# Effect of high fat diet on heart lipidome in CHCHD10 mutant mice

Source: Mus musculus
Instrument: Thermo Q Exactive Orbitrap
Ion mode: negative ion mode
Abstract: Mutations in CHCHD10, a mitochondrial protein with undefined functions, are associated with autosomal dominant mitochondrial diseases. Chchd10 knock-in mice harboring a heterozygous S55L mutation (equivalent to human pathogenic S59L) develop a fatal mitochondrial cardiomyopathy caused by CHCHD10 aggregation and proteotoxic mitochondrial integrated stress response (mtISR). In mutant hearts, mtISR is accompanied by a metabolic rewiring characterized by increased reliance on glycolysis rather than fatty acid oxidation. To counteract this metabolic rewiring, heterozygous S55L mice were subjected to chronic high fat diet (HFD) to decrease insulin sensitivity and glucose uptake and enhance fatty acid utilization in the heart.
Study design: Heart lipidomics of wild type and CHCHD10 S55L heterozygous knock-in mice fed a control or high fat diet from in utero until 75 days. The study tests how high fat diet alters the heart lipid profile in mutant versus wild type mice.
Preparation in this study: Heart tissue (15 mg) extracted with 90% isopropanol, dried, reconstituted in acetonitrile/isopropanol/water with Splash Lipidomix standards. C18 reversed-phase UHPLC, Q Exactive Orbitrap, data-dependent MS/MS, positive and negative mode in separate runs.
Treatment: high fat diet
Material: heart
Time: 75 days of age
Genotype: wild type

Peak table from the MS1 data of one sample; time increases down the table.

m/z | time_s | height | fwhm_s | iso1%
808.5509 | 1036 | 2.4e5 | 10 | 59
823.4870 | 1036 | 1.7e5 | 7 | -
874.4839 | 1036 | 1.4e5 | 7 | -
868.4647 | 1036 | 1.3e5 | 7 | -
1478.0235 | 1037 | 4.4e5 | 7 | 93
1496.0672 | 1037 | 3.1e5 | 6 | 82
1528.0381 | 1037 | 2.8e5 | 13 | 76
708.4980 | 1037 | 2.6e5 | 9 | 43
801.5042 | 1037 | 2.2e5 | 8 | -
925.5926 | 1037 | 1.6e5 | 5 | -
219.0143 | 1037 | 1.2e5 | 20 | -
923.5786 | 1037 | 1.1e5 | 9 | -
696.4970 | 1037 | 1.1e5 | 17 | -
1555.0882 | 1038 | 2.2e5 | 12 | -
871.5829 | 1038 | 1.5e5 | 8 | -
1580.1037 | 1038 | 1.3e5 | 8 | -
823.5488 | 1039 | 4.2e5 | 8 | -
895.5799 | 1039 | 1.5e5 | 10 | -
822.4746 | 1039 | 1.4e5 | 12 | -
1597.1070 | 1039 | 1.3e5 | 5 | -
806.5342 | 1039 | 1.2e5 | 7 | -
1526.0332 | 1039 | 1.2e5 | 9 | 114
1556.1038 | 1040 | 5.5e5 | 8 | 88
1522.0836 | 1040 | 4.0e5 | 20 | -
1554.0628 | 1040 | 2.6e5 | 11 | -
1581.1098 | 1040 | 2.6e5 | 15 | 126
744.5637 | 1040 | 2.6e5 | 9 | 36
776.5207 | 1040 | 2.6e5 | 16 | -
1513.0472 | 1040 | 1.8e5 | 8 | 123
936.5374 | 1040 | 1.4e5 | 10 | -
213.1468 | 1040 | 1.2e5 | 9 | -
849.4982 | 1042 | 2.1e5 | 14 | 32
794.5667 | 1042 | 1.7e5 | 8 | -
773.6072 | 1042 | 1.4e5 | 7 | -
299.2589 | 1042 | 6.1e4 | 9 | -
842.5497 | 1043 | 4.9e5 | 10 | 79
561.5229 | 1043 | 4.5e5 | 11 | 36
1539.0601 | 1043 | 3.2e5 | 10 | 108
870.5741 | 1043 | 2.7e5 | 9 | -
578.5132 | 1043 | 2.0e5 | 10 | -
848.4857 | 1043 | 1.8e5 | 10 | -
862.5051 | 1043 | 1.3e5 | 8 | -
951.6080 | 1043 | 1.2e5 | 11 | -
1523.0885 | 1044 | 3.9e5 | 16 | 48
777.5254 | 1044 | 3.0e5 | 10 | -
894.4816 | 1044 | 3.0e5 | 11 | -
734.5125 | 1044 | 1.9e5 | 15 | -
765.0729 | 1044 | 1.2e5 | 9 | -
201.6904 | 1044 | 5.7e4 | 9 | -
1517.1296 | 1045 | 4.2e5 | 8 | 88
827.5202 | 1045 | 3.7e5 | 13 | -
1552.0449 | 1045 | 2.0e5 | 8 | 99
982.5343 | 1045 | 1.4e5 | 11 | -
847.5703 | 1045 | 1.4e5 | 13 | -
765.0880 | 1045 | 1.1e5 | 7 | -
763.9746 | 1045 | 1.0e5 | 11 | -
901.5022 | 1045 | 5.3e4 | 13 | -
799.5533 | 1046 | 4.0e5 | 11 | -
793.6077 | 1046 | 2.8e5 | 11 | 42
737.5838 | 1046 | 2.1e5 | 8 | -
554.4788 | 1046 | 2.0e5 | 10 | -
769.5588 | 1046 | 1.3e5 | 10 | -
865.5905 | 1047 | 3.4e5 | 14 | -
1598.1108 | 1047 | 1.8e5 | 11 | -
946.5797 | 1047 | 1.7e5 | 7 | -
787.5719 | 1047 | 1.5e5 | 8 | -
750.5440 | 1048 | 4.5e5 | 8 | 54
1466.9704 | 1048 | 1.6e5 | 26 | -
954.0096 | 1048 | 1.4e5 | 10 | -
249.9777 | 1048 | 1.3e5 | 8 | -
895.4858 | 1048 | 1.2e5 | 10 | -
951.4579 | 1048 | 1.1e5 | 10 | -
900.4987 | 1048 | 9.1e4 | 15 | -
205.6537 | 1048 | 5.1e4 | 6 | -
955.5538 | 1050 | 5.6e5 | 10 | 64
1594.1395 | 1050 | 2.9e5 | 9 | -
768.5589 | 1050 | 1.6e5 | 6 | -
1564.1724 | 1050 | 1.4e5 | 6 | -
1266.9849 | 1050 | 1.2e5 | 8 | -
1566.9630 | 1050 | 1.2e5 | 14 | -
555.4825 | 1050 | 1.0e5 | 6 | -
910.5803 | 1050 | 8.2e4 | 10 | -
735.5179 | 1050 | 5.2e4 | 5 | -
800.5358 | 1051 | 4.0e5 | 6 | 46
1576.1283 | 1051 | 2.8e5 | 11 | 85
1559.1149 | 1051 | 1.4e5 | 8 | -
1568.1214 | 1051 | 1.2e5 | 6 | 68
221.8941 | 1051 | 9.6e4 | 8 | -
202.6441 | 1051 | 9.0e4 | 8 | -
848.5810 | 1052 | 3.8e5 | 13 | -
858.5259 | 1052 | 2.4e5 | 12 | 50
1540.0841 | 1052 | 2.4e5 | 5 | -
908.5648 | 1052 | 1.2e5 | 5 | -
947.5821 | 1052 | 7.7e4 | 13 | -
904.5697 | 1053 | 6.6e5 | 8 | 59
773.4604 | 1053 | 1.5e5 | 15 | -
864.5707 | 1053 | 1.4e5 | 8 | -
1275.7529 | 1054 | 2.0e5 | 6 | 51
836.6637 | 1054 | 1.3e5 | 6 | -
807.5201 | 1055 | 2.8e5 | 15 | -
870.5490 | 1055 | 1.6e5 | 9 | -
1480.0701 | 1055 | 1.2e5 | 8 | -
233.1542 | 1055 | 9.7e4 | 11 | -
782.4957 | 1056 | 6.0e5 | 8 | -
882.4879 | 1056 | 2.2e5 | 15 | -
473.2821 | 1056 | 1.3e5 | 17 | -
236.1050 | 1056 | 9.9e4 | 13 | -
297.1527 | 1058 | 1.8e5 | 18 | -
1512.0483 | 1059 | 6.7e5 | 10 | 98
339.1996 | 1059 | 3.5e5 | 30 | -
1554.0871 | 1059 | 3.2e5 | 13 | 77
1504.0762 | 1059 | 2.6e5 | 8 | 89
905.6105 | 1059 | 2.0e5 | 6 | -
650.9467 | 1059 | 9.7e4 | 8 | -
597.4845 | 1060 | 6.6e5 | 11 | 46
933.4476 | 1060 | 4.8e5 | 13 | -
293.1759 | 1060 | 4.7e5 | 37 | -
747.4264 | 1060 | 4.3e5 | 13 | -
846.4377 | 1060 | 3.7e5 | 11 | 67
844.4882 | 1060 | 3.0e5 | 9 | -
1536.0459 | 1060 | 2.7e5 | 9 | 103
894.4427 | 1060 | 2.0e5 | 11 | -
736.5522 | 1060 | 1.9e5 | 9 | -
232.3696 | 1060 | 1.1e5 | 10 | -
1511.0296 | 1060 | 8.2e4 | 6 | -
265.1472 | 1060 | 7.8e4 | 16 | -
830.4770 | 1061 | 5.0e5 | 11 | 68
745.9754 | 1061 | 4.5e5 | 11 | 52
933.5998 | 1061 | 3.5e5 | 13 | 68
787.5961 | 1061 | 3.5e5 | 9 | 69
808.5130 | 1061 | 3.1e5 | 13 | -
1165.9879 | 1061 | 2.3e5 | 7 | -
880.5707 | 1061 | 2.0e5 | 6 | -
860.4981 | 1061 | 1.9e5 | 6 | -
232.3641 | 1061 | 1.1e5 | 10 | -
876.4732 | 1062 | 4.9e5 | 11 | 54
1584.0639 | 1062 | 4.8e5 | 10 | 125
327.2325 | 1062 | 2.5e5 | 6 | -
634.8822 | 1062 | 1.9e5 | 16 | -
459.3276 | 1062 | 6.6e4 | 11 | -
325.1843 | 1063 | 4.8e5 | 23 | 16
844.5496 | 1063 | 2.7e5 | 8 | -
934.4492 | 1063 | 2.4e5 | 11 | -
481.3321 | 1063 | 7.4e4 | 22 | -
1234.7872 | 1065 | 5.9e5 | 7 | -
815.5507 | 1065 | 3.4e5 | 7 | -
582.5021 | 1065 | 1.7e5 | 7 | -
633.8835 | 1065 | 8.1e4 | 7 | -
918.5872 | 1066 | 6.5e5 | 8 | 65
1233.7828 | 1066 | 4.3e5 | 9 | -
1560.0627 | 1066 | 2.6e5 | 7 | 124
856.4933 | 1066 | 2.5e5 | 7 | -
236.1052 | 1066 | 6.5e4 | 11 | -
1542.0277 | 1067 | 3.8e5 | 7 | 100
1539.0696 | 1067 | 2.9e5 | 7 | -
902.4864 | 1067 | 2.4e5 | 9 | -
870.5034 | 1067 | 2.2e5 | 6 | -
911.5686 | 1067 | 1.9e5 | 6 | -
221.1542 | 1067 | 1.6e5 | 3 | -
311.1686 | 1068 | 4.9e5 | 23 | -
1540.1139 | 1068 | 3.7e5 | 7 | 130
779.5417 | 1068 | 3.3e5 | 11 | -
1516.0890 | 1068 | 2.8e5 | 7 | -
1568.0459 | 1068 | 2.5e5 | 6 | -
771.9605 | 1068 | 2.3e5 | 10 | -
825.5668 | 1069 | 4.5e5 | 26 | -
1566.1227 | 1069 | 3.2e5 | 7 | 120
794.5352 | 1069 | 2.9e5 | 11 | -
959.6163 | 1069 | 2.5e5 | 7 | -
1587.0785 | 1069 | 2.5e5 | 8 | -
249.9778 | 1069 | 1.5e5 | 6 | -
294.1788 | 1069 | 1.2e5 | 18 | -
752.5246 | 1070 | 2.1e5 | 21 | -
842.5918 | 1071 | 5.8e5 | 10 | 54
794.5719 | 1071 | 3.3e5 | 8 | -
205.7536 | 1071 | 7.3e4 | 5 | -
823.5513 | 1073 | 2.7e5 | 10 | 84
1575.1206 | 1073 | 2.3e5 | 7 | -
1008.5508 | 1074 | 3.4e5 | 18 | 63
1083.5735 | 1074 | 2.9e5 | 7 | -
962.5555 | 1075 | 4.3e5 | 17 | -
921.6004 | 1076 | 1.9e5 | 13 | -
1019.6707 | 1076 | 1.6e5 | 14 | -
220.1523 | 1076 | 1.0e5 | 13 | -
1066.5269 | 1076 | 9.3e4 | 8 | -
219.4001 | 1076 | 6.6e4 | 9 | -
219.9013 | 1077 | 5.9e5 | 13 | -
219.7759 | 1077 | 1.9e5 | 11 | -
930.5602 | 1078 | 2.8e5 | 16 | 87
878.9143 | 1078 | 2.5e5 | 9 | -
1583.1209 | 1079 | 6.6e5 | 22 | -
1574.1163 | 1079 | 2.3e5 | 16 | -
844.5637 | 1079 | 1.5e5 | 11 | -
773.5699 | 1079 | 9.9e4 | 7 | -
674.4847 | 1081 | 1.6e5 | 11 | -
820.5773 | 1082 | 4.5e5 | 14 | -
827.5652 | 1082 | 2.1e5 | 26 | -
690.0051 | 1082 | 1.3e5 | 25 | -
963.5591 | 1083 | 3.1e5 | 17 | 42
851.5644 | 1083 | 1.2e5 | 6 | -
783.5194 | 1083 | 1.2e5 | 9 | -
647.4651 | 1083 | 6.5e4 | 9 | -
832.5128 | 1084 | 3.5e5 | 10 | 56
673.4812 | 1084 | 3.5e5 | 13 | -
824.5828 | 1084 | 2.2e5 | 9 | -
1221.7826 | 1084 | 1.9e5 | 7 | -
1014.5662 | 1084 | 1.6e5 | 20 | 78
853.5355 | 1084 | 1.3e5 | 6 | -
777.5389 | 1085 | 4.3e5 | 7 | -
815.5036 | 1085 | 1.9e5 | 7 | -
1538.0608 | 1085 | 1.4e5 | 9 | -
824.5449 | 1085 | 1.1e5 | 10 | -
1502.1007 | 1086 | 1.7e5 | 6 | -
1026.5254 | 1086 | 1.4e5 | 7 | -
842.5287 | 1086 | 9.7e4 | 6 | -
1514.0563 | 1087 | 3.9e5 | 6 | 105
1433.0717 | 1087 | 3.3e5 | 7 | 65
1540.0725 | 1087 | 1.8e5 | 9 | 52
904.5687 | 1087 | 1.6e5 | 6 | -
1207.7671 | 1087 | 1.4e5 | 9 | -
858.4891 | 1087 | 9.3e4 | 7 | -
723.5831 | 1089 | 1.9e5 | 8 | -
909.5975 | 1089 | 1.6e5 | 6 | -
236.1049 | 1089 | 9.5e4 | 20 | -
473.2822 | 1089 | 7.7e4 | 11 | -
785.5088 | 1090 | 2.8e5 | 7 | -
850.5959 | 1090 | 2.2e5 | 10 | 54
1496.0483 | 1090 | 2.2e5 | 10 | 108
807.4898 | 1090 | 1.8e5 | 6 | -
852.4710 | 1090 | 1.7e5 | 6 | -
1466.9728 | 1090 | 1.4e5 | 24 | -
634.8814 | 1090 | 8.2e4 | 10 | -
1524.0893 | 1091 | 2.9e5 | 9 | 80
906.6223 | 1091 | 2.5e5 | 11 | 63
1470.0319 | 1091 | 2.0e5 | 7 | 92
1481.0757 | 1091 | 1.3e5 | 6 | -
1522.0647 | 1091 | 1.0e5 | 6 | -
1296.8256 | 1091 | 9.9e4 | 7 | -
221.1542 | 1091 | 5.6e4 | 7 | -
862.5977 | 1092 | 5.5e5 | 17 | 54
672.4978 | 1092 | 2.6e5 | 8 | -
1572.1303 | 1092 | 1.4e5 | 5 | 131
806.4802 | 1092 | 1.4e5 | 8 | -
862.5232 | 1092 | 1.3e5 | 8 | 74
233.1542 | 1092 | 1.1e5 | 18 | -
866.5927 | 1093 | 5.3e5 | 8 | 58
1506.0899 | 1093 | 3.4e5 | 10 | 80
811.5270 | 1093 | 2.7e5 | 7 | -
934.6471 | 1093 | 2.5e5 | 7 | 60
894.5854 | 1093 | 2.3e5 | 10 | -
749.4758 | 1093 | 2.1e5 | 5 | -
1279.8247 | 1093 | 2.0e5 | 5 | 62
1585.1354 | 1093 | 1.4e5 | 10 | -
768.5312 | 1094 | 6.8e5 | 8 | 53
862.5601 | 1094 | 3.5e5 | 9 | -
749.6022 | 1094 | 2.7e5 | 7 | -
1238.7818 | 1094 | 1.7e5 | 7 | -
928.5929 | 1096 | 4.8e5 | 9 | 49
1479.1274 | 1096 | 3.7e5 | 9 | 81
842.5931 | 1096 | 3.1e5 | 13 | -
1550.1043 | 1096 | 1.9e5 | 7 | -
1366.9774 | 1096 | 1.9e5 | 34 | -
809.5911 | 1096 | 1.5e5 | 7 | -
1599.1417 | 1097 | 1.9e5 | 5 | -
1453.1090 | 1097 | 1.4e5 | 6 | -
201.1466 | 1098 | 6.2e5 | 10 | -
843.5876 | 1098 | 5.0e5 | 9 | -
833.5698 | 1098 | 3.7e5 | 18 | -
1335.1149 | 1098 | 3.4e5 | 7 | 109
564.5043 | 1098 | 9.9e4 | 8 | -
824.5817 | 1099 | 3.7e5 | 13 | -
792.5881 | 1099 | 3.5e5 | 7 | -
591.5227 | 1099 | 2.8e5 | 8 | -
201.3974 | 1099 | 2.8e5 | 10 | -
888.5373 | 1099 | 2.6e5 | 8 | -
528.5262 | 1099 | 9.9e4 | 6 | -
675.4978 | 1099 | 8.5e4 | 7 | -
1532.1057 | 1100 | 6.0e5 | 10 | 72
1305.0837 | 1100 | 5.2e5 | 8 | 106
1221.7838 | 1100 | 4.3e5 | 10 | 75
1278.0580 | 1100 | 3.5e5 | 7 | -
797.5507 | 1100 | 3.3e5 | 13 | -
1253.8101 | 1100 | 2.8e5 | 8 | 104
934.5348 | 1100 | 2.7e5 | 7 | -
777.5529 | 1100 | 2.6e5 | 8 | -
207.2572 | 1100 | 2.2e5 | 6 | -
1385.1290 | 1101 | 3.6e5 | 5 | -
765.5667 | 1101 | 3.0e5 | 8 | -
803.9644 | 1101 | 1.8e5 | 13 | -
281.2483 | 1101 | 8.2e4 | 9 | -
553.4949 | 1102 | 6.0e5 | 9 | 47
1584.1323 | 1102 | 4.8e5 | 7 | -
853.9174 | 1102 | 3.6e5 | 8 | 54
984.5494 | 1102 | 3.0e5 | 7 | -
213.7761 | 1102 | 1.9e5 | 7 | -
214.1524 | 1102 | 9.3e4 | 7 | -
213.9015 | 1104 | 5.6e5 | 9 | -
855.2467 | 1104 | 5.0e5 | 9 | 57
913.5830 | 1104 | 4.5e5 | 14 | 79
770.5684 | 1104 | 3.7e5 | 8 | -
938.5523 | 1104 | 3.4e5 | 9 | -
568.4945 | 1104 | 3.1e5 | 8 | -
220.1546 | 1104 | 6.9e4 | 6 | -
865.6160 | 1105 | 1.8e5 | 9 | -
906.5614 | 1105 | 1.7e5 | 8 | -
948.5943 | 1106 | 5.8e5 | 8 | 49
728.5244 | 1107 | 6.2e5 | 7 | -
820.5554 | 1107 | 4.4e5 | 8 | -
870.5782 | 1107 | 4.4e5 | 7 | -
897.5978 | 1107 | 4.3e5 | 10 | -
1521.1387 | 1108 | 5.2e5 | 6 | 83
977.6244 | 1108 | 3.4e5 | 10 | -
219.0143 | 1109 | 9.9e4 | 8 | -
874.5016 | 1110 | 5.8e5 | 10 | 60
1553.0787 | 1110 | 5.4e5 | 7 | 72
837.5470 | 1110 | 4.8e5 | 8 | -
888.5134 | 1110 | 3.4e5 | 9 | -
789.9385 | 1112 | 5.6e5 | 9 | 67
827.6292 | 1112 | 5.2e5 | 9 | -
852.5754 | 1112 | 4.7e5 | 10 | -
920.4971 | 1112 | 4.3e5 | 11 | -
1558.0888 | 1112 | 3.8e5 | 8 | 99
814.5974 | 1112 | 2.9e5 | 10 | -
1525.1028 | 1112 | 2.6e5 | 9 | -
1524.0984 | 1112 | 1.6e5 | 11 | -
327.2329 | 1112 | 1.6e5 | 7 | -
921.5010 | 1113 | 4.5e5 | 10 | -
1581.0922 | 1113 | 4.5e5 | 7 | -
978.4775 | 1113 | 2.7e5 | 7 | -
283.2640 | 1113 | 9.7e4 | 15 | -
937.6022 | 1114 | 3.1e5 | 7 | -
978.6261 | 1114 | 1.8e5 | 6 | -
215.0094 | 1115 | 2.5e5 | 8 | -
790.3782 | 1115 | 2.3e5 | 6 | -
473.2819 | 1115 | 1.0e5 | 20 | -
1516.0735 | 1116 | 4.9e5 | 10 | 94
1568.0997 | 1116 | 3.1e5 | 8 | -
1567.0921 | 1116 | 2.0e5 | 7 | -
885.5511 | 1117 | 6.6e5 | 6 | -
936.5954 | 1117 | 4.1e5 | 6 | -
789.9747 | 1117 | 4.0e5 | 9 | -
828.5771 | 1117 | 3.9e5 | 8 | 57
850.5611 | 1117 | 3.9e5 | 9 | -
853.6464 | 1117 | 2.5e5 | 6 | -
202.5513 | 1117 | 2.1e5 | 7 | -
741.5281 | 1117 | 1.8e5 | 8 | -
529.5337 | 1117 | 8.7e4 | 10 | -
831.5298 | 1118 | 6.5e5 | 10 | -
1590.1678 | 1118 | 3.5e5 | 14 | -
1574.1385 | 1118 | 2.8e5 | 10 | 96
249.9778 | 1118 | 2.6e5 | 5 | -
831.4892 | 1120 | 3.0e5 | 7 | -
1510.1213 | 1120 | 2.2e5 | 9 | -
830.9756 | 1120 | 1.5e5 | 10 | -
202.6815 | 1120 | 5.5e4 | 6 | -
207.6506 | 1121 | 6.4e5 | 10 | -
736.5317 | 1121 | 6.1e5 | 9 | -
1454.8725 | 1121 | 3.3e5 | 11 | 86
207.9013 | 1121 | 3.0e5 | 9 | -
1564.1499 | 1121 | 1.7e5 | 10 | -
971.6678 | 1121 | 1.4e5 | 7 | -
1591.1700 | 1122 | 5.1e5 | 10 | 54
831.2179 | 1122 | 3.0e5 | 6 | -
1561.1372 | 1122 | 2.9e5 | 13 | 76
727.5343 | 1122 | 2.4e5 | 7 | -
875.5871 | 1122 | 1.4e5 | 8 | -
208.1522 | 1122 | 5.5e4 | 7 | -
960.5530 | 1123 | 3.3e5 | 10 | 41
1035.5738 | 1123 | 1.6e5 | 8 | -
1524.0881 | 1123 | 1.4e5 | 8 | -
207.7760 | 1123 | 1.2e5 | 7 | -
815.5665 | 1124 | 3.3e5 | 17 | -
914.5562 | 1124 | 3.0e5 | 11 | 82
882.5621 | 1124 | 2.0e5 | 8 | -
701.5326 | 1124 | 1.9e5 | 7 | -
886.5536 | 1124 | 1.1e5 | 7 | -
1540.0723 | 1125 | 4.7e5 | 11 | 99
875.5150 | 1125 | 1.6e5 | 5 | -
1563.1508 | 1125 | 1.2e5 | 9 | -
778.5355 | 1126 | 5.6e5 | 5 | -
800.5591 | 1126 | 3.5e5 | 8 | -
786.5453 | 1126 | 2.6e5 | 10 | 60
1277.8124 | 1126 | 2.5e5 | 8 | 79
811.5276 | 1126 | 2.2e5 | 7 | -
966.5679 | 1126 | 1.7e5 | 9 | -
687.5440 | 1126 | 8.0e4 | 5 | -
764.5506 | 1126 | 6.4e4 | 7 | -
840.5738 | 1128 | 3.1e5 | 13 | 53
1502.1170 | 1128 | 2.8e5 | 7 | 92
565.5106 | 1128 | 2.0e5 | 7 | -
1499.0672 | 1128 | 1.8e5 | 5 | 47
1366.9760 | 1128 | 1.7e5 | 15 | -
887.5613 | 1128 | 1.6e5 | 8 | -
789.6117 | 1128 | 1.6e5 | 7 | -
727.5478 | 1128 | 1.5e5 | 7 | -
1567.0976 | 1128 | 1.0e5 | 6 | -
634.8821 | 1128 | 9.4e4 | 10 | -
845.5690 | 1128 | 8.5e4 | 7 | -
235.9259 | 1128 | 8.4e4 | 20 | -
863.5643 | 1128 | 8.3e4 | 5 | -
